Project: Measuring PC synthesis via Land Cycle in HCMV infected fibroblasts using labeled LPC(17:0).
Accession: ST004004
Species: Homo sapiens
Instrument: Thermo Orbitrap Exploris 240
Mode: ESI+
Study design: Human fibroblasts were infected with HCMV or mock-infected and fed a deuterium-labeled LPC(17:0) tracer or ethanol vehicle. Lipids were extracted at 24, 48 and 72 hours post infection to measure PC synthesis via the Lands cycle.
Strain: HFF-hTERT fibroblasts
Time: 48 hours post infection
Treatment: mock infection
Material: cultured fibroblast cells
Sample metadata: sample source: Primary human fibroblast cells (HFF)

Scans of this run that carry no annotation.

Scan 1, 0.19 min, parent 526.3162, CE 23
{"mzs": [88.9404, 228.9609, 228.9727, 461.2301],
 "intensities": [65, 100, 75, 71]}

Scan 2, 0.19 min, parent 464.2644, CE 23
{"mzs": [202.0893, 228.9621, 255.0441, 348.1143, 378.1783, 413.1866],
 "intensities": [100, 86, 68, 70, 55, 59]}

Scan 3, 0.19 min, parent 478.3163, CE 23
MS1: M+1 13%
{"mzs": [107.1248, 147.8519, 202.0893, 212.2247, 228.9578, 228.9739, 255.1689, 290.3061],
 "intensities": [26, 28, 50, 27, 100, 98, 26, 26]}

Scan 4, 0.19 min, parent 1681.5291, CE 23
{"mzs": [153.4249, 356.5641, 512.8745, 515.5272, 676.6537, 743.3438, 993.9951],
 "intensities": [100, 99, 92, 96, 96, 94, 95]}

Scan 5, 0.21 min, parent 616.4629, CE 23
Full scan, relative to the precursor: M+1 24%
{"mzs": [89.0598, 118.9712, 202.0892, 228.9690, 415.9947],
 "intensities": [69, 53, 100, 80, 54]}

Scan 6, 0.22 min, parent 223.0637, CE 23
{"mzs": [65.0725, 137.8571, 173.0264, 189.2411, 202.0894, 207.0321, 223.0641],
 "intensities": [13, 14, 15, 12, 30, 16, 100]}

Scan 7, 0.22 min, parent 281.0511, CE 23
{"mzs": [72.9052, 80.0346, 82.9897, 103.0794, 228.9656, 281.0508],
 "intensities": [16, 15, 18, 17, 100, 44]}

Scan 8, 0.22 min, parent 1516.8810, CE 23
{"mzs": [151.9135, 204.9605, 273.9188, 356.6515, 379.8964, 500.3545, 514.9380, 523.6371, 1246.5732, 1386.7177],
 "intensities": [82, 84, 100, 84, 83, 79, 88, 94, 91, 91]}

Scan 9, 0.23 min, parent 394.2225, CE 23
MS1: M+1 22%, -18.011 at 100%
{"mzs": [135.0693, 155.8677, 156.0176, 228.9619, 235.8091],
 "intensities": [44, 48, 43, 100, 43]}

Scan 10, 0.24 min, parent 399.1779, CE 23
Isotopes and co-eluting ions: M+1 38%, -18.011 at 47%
{"mzs": [73.9287, 88.9781, 197.8634, 202.0777, 228.9693, 399.1777],
 "intensities": [2, 2, 2, 14, 3, 100]}

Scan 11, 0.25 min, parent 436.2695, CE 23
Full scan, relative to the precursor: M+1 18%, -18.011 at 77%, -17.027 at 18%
{"mzs": [59.0420, 107.9795, 202.0777, 228.9561, 228.9695, 250.1565, 270.2247, 317.8431],
 "intensities": [15, 17, 100, 17, 33, 15, 16, 19]}

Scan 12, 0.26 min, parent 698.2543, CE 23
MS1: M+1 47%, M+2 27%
{"mzs": [115.9349, 202.0779, 208.9259, 228.9658, 295.1039, 474.4288, 506.9151, 591.4971, 610.8437],
 "intensities": [18, 100, 19, 40, 34, 17, 18, 21, 22]}
